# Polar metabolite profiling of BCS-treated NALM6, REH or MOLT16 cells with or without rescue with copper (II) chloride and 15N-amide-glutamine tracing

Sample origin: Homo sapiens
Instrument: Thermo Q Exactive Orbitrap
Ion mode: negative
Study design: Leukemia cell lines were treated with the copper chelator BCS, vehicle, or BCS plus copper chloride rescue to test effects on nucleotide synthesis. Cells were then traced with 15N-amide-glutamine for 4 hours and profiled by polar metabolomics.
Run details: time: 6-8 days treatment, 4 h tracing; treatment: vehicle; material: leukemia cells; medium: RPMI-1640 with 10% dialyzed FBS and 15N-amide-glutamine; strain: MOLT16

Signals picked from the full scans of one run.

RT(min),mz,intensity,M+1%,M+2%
5.92,123.017,1.3e6,-,-
5.92,595.983,1.1e6,-,-
5.92,80.965,1.0e6,-,-
5.92,270.043,9.3e5,-,-
5.94,428.933,1.7e6,-,-
5.94,197.482,2.1e6,-,-
5.94,257.952,8.5e5,-,-
5.94,625.950,8.3e5,-,-
5.94,175.026,7.9e5,-,-
5.94,372.959,6.9e5,-,-
5.97,395.166,1.9e6,-,-
5.97,139.025,1.9e6,-,-
5.97,427.941,1.8e6,-,-
5.97,394.923,1.7e6,-,-
5.97,175.487,1.2e6,-,-
5.97,258.016,8.5e5,-,-
5.99,246.986,6.4e5,-,-
5.99,94.996,1.8e6,-,-
5.99,255.234,1.2e6,-,-
5.99,138.944,9.6e5,-,-
5.99,338.958,9.3e5,-,-
5.99,307.126,6.8e5,-,-
6.02,261.974,2.1e6,-,-
6.02,152.986,1.1e6,-,-
6.02,88.107,8.6e5,-,-
6.02,396.934,7.6e5,-,-
6.02,263.972,6.1e5,-,-
6.04,352.981,9.7e5,-,-
6.06,396.175,5.7e5,-,-
6.06,260.094,5.5e5,-,-
6.06,183.989,7.5e5,-,-
6.06,258.016,5.3e5,-,-
6.06,286.972,3.7e5,-,-
6.09,795.937,1.2e6,-,-
6.09,168.047,1.2e6,-,-
6.09,123.017,1.1e6,-,-
6.09,151.995,9.6e5,-,-
6.09,813.923,8.9e5,-,-
6.09,593.983,8.7e5,-,-
6.09,257.936,8.6e5,-,-
6.09,258.024,8.1e5,-,-
6.09,395.045,7.9e5,-,-
6.09,394.885,7.7e5,-,-
6.09,426.953,6.9e5,-,-
6.09,309.993,6.8e5,-,-
6.09,259.964,6.5e5,-,-
6.09,257.944,5.5e5,-,-
6.11,274.001,1.5e6,-,-
6.11,395.941,1.1e6,-,-
6.11,595.983,6.1e5,-,-
6.11,395.995,1.3e6,-,-
6.11,395.015,1.2e6,-,-
6.11,182.996,1.1e6,-,-
6.11,395.053,7.7e5,-,-
6.11,258.028,7.5e5,-,-
6.11,257.940,6.2e5,-,-
6.11,258.020,4.3e5,-,-
6.13,399.960,5.7e5,-,-
6.14,145.016,2.3e6,-,-
6.14,259.869,5.2e5,-,-
6.14,244.008,4.3e5,-,-
6.16,176.985,9.7e5,-,-
6.16,88.107,7.6e5,-,-
6.16,395.762,6.1e5,-,-
6.16,395.038,5.3e5,-,-
6.16,230.996,4.4e5,-,-
6.18,189.980,8.6e5,-,-
6.18,247.978,7.0e5,-,-
6.18,436.046,4.6e5,-,-
6.20,379.979,7.7e5,-,-
6.21,154.997,9.4e5,-,-
6.21,286.920,6.6e5,-,-
6.21,138.944,5.3e5,-,-
6.21,364.053,5.3e5,-,-
6.21,584.977,5.0e5,-,-
6.23,367.007,1.8e6,-,-
6.23,390.038,1.6e6,-,-
6.23,197.978,1.4e6,-,-
6.23,197.482,1.1e6,-,-
6.23,124.988,1.1e6,-,-
6.23,392.037,1.1e6,-,-
6.23,138.993,9.4e5,-,-
6.23,167.989,6.4e5,-,-
6.23,178.988,6.4e5,-,-
6.23,246.986,5.6e5,-,-
6.23,154.049,5.4e5,-,-
6.23,283.265,5.2e5,-,-
6.26,128.037,8.9e5,-,-
6.26,135.032,8.7e5,-,-
6.26,426.954,4.9e5,-,-
6.28,347.026,1.8e6,-,-
6.28,154.059,1.5e6,-,-
6.28,351.012,1.4e6,-,-
6.28,214.996,1.3e6,-,-
6.28,257.956,6.1e5,-,-
6.28,310.978,3.7e5,-,-
6.30,373.022,6.7e5,-,-
6.31,200.014,8.9e5,-,-
6.31,396.934,7.0e5,-,-
6.31,228.009,4.1e5,-,-
6.32,257.960,1.0e6,-,-
6.33,71.014,1.1e6,-,-
6.33,814.919,1.1e6,-,-
6.33,108.005,1.0e6,-,-
6.33,182.011,1.0e6,-,-
6.33,262.984,9.1e5,-,-
6.33,383.047,7.1e5,-,-
6.33,306.845,6.4e5,-,-
6.33,76.748,5.8e5,-,-
6.33,365.994,4.7e5,-,-
6.33,259.874,4.6e5,-,-
6.33,233.978,4.4e5,-,-
6.33,294.994,3.4e5,-,-
6.35,83.014,1.5e6,-,-
6.35,153.990,8.7e5,-,-
6.35,259.971,7.0e5,-,-
6.35,247.978,4.1e5,-,-
6.38,228.997,7.0e5,-,-
6.38,394.880,5.0e5,-,-
6.38,395.054,5.0e5,-,-
6.40,394.763,1.9e6,-,-
6.40,226.010,1.2e6,-,-
6.40,241.975,7.4e5,-,-
6.40,408.047,5.9e5,-,-
6.40,365.995,4.2e5,-,-
6.40,98.994,3.5e5,-,-
6.43,243.991,6.8e5,-,-
6.43,258.025,5.6e5,-,-
6.43,584.978,4.7e5,-,-
6.43,309.993,4.3e5,-,-
6.43,292.965,4.0e5,-,-
6.43,245.972,3.1e5,-,-
6.45,307.004,1.2e6,-,-
6.45,307.126,3.3e5,-,-
6.45,394.750,1.8e6,-,-
6.45,257.869,1.4e6,-,-
6.45,197.482,8.1e5,-,-
6.45,198.003,8.1e5,-,-
6.45,270.043,5.7e5,-,-
6.45,258.008,5.6e5,-,-
6.45,257.952,4.4e5,-,-
6.45,246.985,4.1e5,-,-
6.45,260.095,2.9e5,-,-
6.47,372.959,3.8e5,-,-
6.47,306.968,8.1e5,-,-
6.47,230.009,6.0e5,-,-
6.47,257.940,4.5e5,-,-
6.47,286.920,3.8e5,-,-
6.49,395.941,1.0e6,-,-
6.50,152.987,1.3e6,-,-
6.50,177.042,1.1e6,-,-
6.50,394.916,7.9e5,-,-
6.50,352.982,6.1e5,-,-
6.50,154.983,4.7e5,-,-
6.50,353.975,4.2e5,-,-
6.50,244.008,3.0e5,-,-
6.52,307.001,7.5e5,-,-
6.52,261.974,6.7e5,-,-
6.52,257.960,5.4e5,-,-
6.52,230.996,5.1e5,-,-
6.52,258.028,3.7e5,-,-
6.55,167.989,7.2e5,-,-
6.55,795.937,6.6e5,-,-
6.55,123.988,6.3e5,-,-
6.55,212.019,5.9e5,-,-
6.55,201.022,5.9e5,-,-
6.55,154.995,5.0e5,-,-
6.55,294.994,4.6e5,-,-
6.55,395.760,4.4e5,-,-
6.55,188.985,4.1e5,-,-
6.55,196.042,3.8e5,-,-
6.57,395.947,9.6e5,-,-
6.57,306.844,5.5e5,-,-
6.57,87.997,1.3e6,-,-
6.57,108.005,6.7e5,-,-
6.57,310.978,3.5e5,-,-
6.60,416.948,1.8e6,17,-
6.60,106.997,1.0e6,-,-
6.60,139.987,8.4e5,-,-
6.60,306.962,6.4e5,-,-
6.60,396.934,6.1e5,-,-
6.60,363.038,3.9e5,-,-
6.60,170.021,3.1e5,-,-
6.62,152.986,9.3e5,-,-
6.62,395.023,4.7e5,-,-
6.62,84.332,4.0e5,-,-
6.64,108.005,4.2e5,-,-
6.64,135.058,3.4e5,-,-
6.64,472.944,2.6e5,-,-
6.67,813.924,1.1e6,-,-
6.67,588.992,2.9e5,-,-
6.69,537.010,3.9e5,-,-
6.69,157.125,3.4e5,-,-
6.69,306.957,2.9e5,-,-
6.69,352.016,2.8e5,-,-
6.69,337.014,2.6e5,-,-
6.71,626.953,2.1e5,-,-
6.72,395.023,4.8e5,-,-
6.72,122.026,3.9e5,-,-
6.72,245.972,3.8e5,-,-
6.72,309.994,3.3e5,-,-
6.72,261.989,2.3e5,-,-
6.74,152.987,1.1e6,-,-
6.74,258.090,6.4e5,-,-
6.74,153.990,4.6e5,-,-
6.74,319.003,4.3e5,-,-
6.74,379.979,3.9e5,-,-
6.74,395.046,3.8e5,-,-
6.74,396.174,3.3e5,-,-
6.74,307.126,3.3e5,-,-
6.76,257.869,4.4e5,-,-
6.77,277.019,2.7e5,-,-
6.77,432.922,2.4e5,-,-
6.77,230.996,1.9e5,-,-
6.79,396.180,3.6e5,-,-
6.79,115.005,3.1e5,-,-
6.81,395.756,3.2e5,-,-
6.81,394.757,1.8e6,15,-
6.81,257.873,6.3e5,-,-
6.81,394.916,4.6e5,-,-
6.81,372.958,3.9e5,-,-
6.81,378.970,3.6e5,-,-
6.81,260.970,2.5e5,-,-
6.81,232.987,2.3e5,-,-
6.81,136.042,2.2e5,-,-
6.81,76.748,2.0e5,-,-
6.81,233.156,1.9e5,-,-
6.81,278.013,1.6e5,-,-
6.84,395.015,4.9e5,-,-
6.84,187.023,4.9e5,-,-
6.84,154.998,3.6e5,-,-
6.84,108.005,2.8e5,-,-
6.84,396.172,2.2e5,-,-
6.84,257.960,2.1e5,-,-
6.86,395.174,1.7e6,-,-
6.86,394.762,1.1e6,-,-
6.86,87.997,8.9e5,-,-
6.86,258.094,5.6e5,-,-
6.86,828.896,4.5e5,-,-
6.86,123.011,3.0e5,-,-
6.86,154.983,2.8e5,-,-
6.88,306.846,2.6e5,-,-
6.88,605.004,2.5e5,-,-
6.89,395.181,9.0e5,-,-
6.89,337.014,3.7e5,-,-
6.89,243.991,3.3e5,-,-
6.89,306.971,3.2e5,-,-
6.89,143.109,3.1e5,-,-
6.89,273.006,2.8e5,-,-
6.89,166.056,2.8e5,-,-
6.89,428.933,2.2e5,-,-
6.91,760.965,1.9e6,-,-
6.91,316.040,4.3e5,-,-
6.91,394.885,3.6e5,-,-
6.91,247.012,1.6e5,-,-
6.91,256.237,1.5e5,-,-
6.94,395.023,2.6e5,-,-
6.94,432.921,1.9e5,-,-
6.94,310.978,1.4e5,-,-
6.96,584.978,6.6e5,27,-
6.96,246.024,3.7e5,-,-
6.96,122.026,3.1e5,-,-
6.96,182.996,2.0e5,-,-
6.96,84.444,1.5e5,-,-
6.98,138.004,1.6e6,-,-
6.98,84.333,4.5e5,-,-
6.98,426.955,3.8e5,-,-
6.98,246.019,3.1e5,-,-
6.98,762.966,2.0e5,-,-
6.98,198.987,1.5e5,-,-
7.01,217.021,1.5e6,-,-
7.01,394.756,7.5e5,-,-
7.01,394.924,3.3e5,-,-
7.01,261.011,3.1e5,-,-
7.01,418.944,1.4e5,-,-
7.03,395.166,3.4e5,-,-
7.03,538.014,2.3e5,-,-
7.03,274.998,1.5e5,-,-
7.03,780.949,7.4e5,-,-
7.03,727.997,7.3e5,-,-
7.06,608.975,2.4e5,30,-
7.08,395.172,6.6e5,18,-
7.08,84.333,4.2e5,-,-
7.08,408.060,3.0e5,-,-
7.08,394.886,2.2e5,-,-
7.08,218.024,2.0e5,-,-
7.08,307.001,1.7e5,-,-
7.11,384.976,3.7e5,-,-
7.11,802.930,2.0e5,-,-
7.13,537.011,1.0e6,-,-
7.13,553.006,5.0e5,29,-
7.13,726.995,2.1e6,-,-
7.13,226.998,3.7e5,-,-
7.13,347.027,3.4e5,-,-
7.13,781.951,2.2e5,-,-
7.16,116.073,1.1e6,-,-
7.16,254.016,9.9e5,8,-
7.16,122.087,9.2e5,-,-
7.16,236.006,2.2e5,-,-
7.16,364.053,1.8e5,-,-
7.17,394.766,1.7e5,-,-
7.18,337.042,8.8e5,16,-
7.18,201.027,5.6e5,-,-
7.18,141.019,2.8e5,-,-
7.18,681.046,2.1e5,31,-
7.18,354.068,1.5e5,-,-
7.20,285.073,2.8e5,-,-
7.20,269.078,2.7e5,-,-
7.20,335.044,2.6e5,-,-
7.20,171.141,1.4e5,-,-
7.22,637.076,2.2e5,-,-
7.22,324.066,2.2e5,-,-
7.22,669.047,1.8e5,-,-
7.23,555.021,2.0e6,21,33
7.23,382.966,1.3e6,17,11
7.23,213.089,8.8e5,-,-
7.23,728.993,5.0e5,-,-
7.23,134.051,5.0e5,-,-
7.23,782.946,3.8e5,-,-
7.23,386.974,2.3e5,-,-
7.23,447.090,2.1e5,-,-
7.23,173.004,1.8e5,-,-
7.23,362.055,1.7e5,-,-
7.23,477.101,1.5e5,-,-
7.23,539.009,1.5e5,-,-
7.23,395.046,1.4e5,-,-
7.25,246.031,1.9e5,-,-
7.25,146.047,1.2e6,-,-
7.25,271.058,4.2e5,-,-
7.25,523.133,3.6e5,-,-
7.25,189.005,3.2e5,-,-
7.25,730.990,3.1e5,-,-
7.25,395.169,2.3e5,-,-
7.25,173.002,2.2e5,-,-
7.25,173.017,2.0e5,-,-
7.25,382.063,1.9e5,-,-
7.25,752.972,1.8e5,-,-
7.25,237.062,1.7e5,-,-
7.25,353.073,1.7e5,-,-
7.25,364.803,1.6e5,-,-
7.25,300.073,1.6e5,-,-
7.27,247.027,8.3e5,10,-
7.27,286.057,2.6e5,-,-
7.27,425.989,2.2e5,-,-
7.28,207.052,1.1e6,-,-
7.28,274.058,8.3e5,16,-
7.28,120.072,7.9e5,-,-
7.28,203.038,6.1e5,-,-
7.28,116.037,4.8e5,-,-
7.28,158.016,4.6e5,-,-
7.28,235.047,4.1e5,-,-
7.28,311.053,3.5e5,-,-
7.28,289.057,3.0e5,-,-
7.28,284.042,2.8e5,-,-
7.28,291.054,2.8e5,-,-
7.28,774.962,2.6e5,-,-
7.28,274.038,2.5e5,-,-
7.28,122.009,2.3e5,-,-
7.28,639.073,2.2e5,-,-
7.28,381.031,2.1e5,-,-
7.28,463.085,2.0e5,40,-
7.28,254.079,1.9e5,-,-
7.28,351.960,1.9e5,-,-
7.28,143.073,1.6e5,-,-
7.28,315.084,1.6e5,-,-
7.28,224.069,1.5e5,-,-
7.28,154.053,1.5e5,-,-
7.28,232.047,1.4e5,-,-
7.30,363.039,2.1e6,13,-
7.30,335.063,1.7e6,-,-
7.30,323.063,1.6e6,-,-
7.30,256.047,6.8e5,21,-
7.30,287.042,5.2e5,-,-
7.30,291.036,4.6e5,-,-
7.30,377.054,2.4e5,-,-
7.30,353.976,1.4e5,-,-
7.30,99.009,2.1e6,-,-
7.30,142.016,2.0e6,-,-
7.30,159.012,1.9e6,-,-
7.30,151.053,1.3e6,-,-
7.30,177.042,1.1e6,-,-
7.30,217.036,9.3e5,-,-
7.30,378.989,8.2e5,19,-
7.30,439.046,7.5e5,16,-
7.30,109.042,7.0e5,-,-
7.30,333.047,6.7e5,-,-
7.30,452.042,6.3e5,17,-
7.30,291.009,6.1e5,31,-
7.30,174.042,5.8e5,-,-
7.30,362.042,5.5e5,-,-
7.30,203.021,5.2e5,-,-
7.30,169.063,4.7e5,-,-
7.30,150.069,4.4e5,-,-
7.30,199.026,4.2e5,-,-
7.30,139.053,3.7e5,-,-
7.30,133.042,3.6e5,-,-
7.30,215.068,3.1e5,-,-
7.30,149.037,2.9e5,-,-
7.30,425.085,2.3e5,-,-
7.30,457.057,2.1e5,-,-
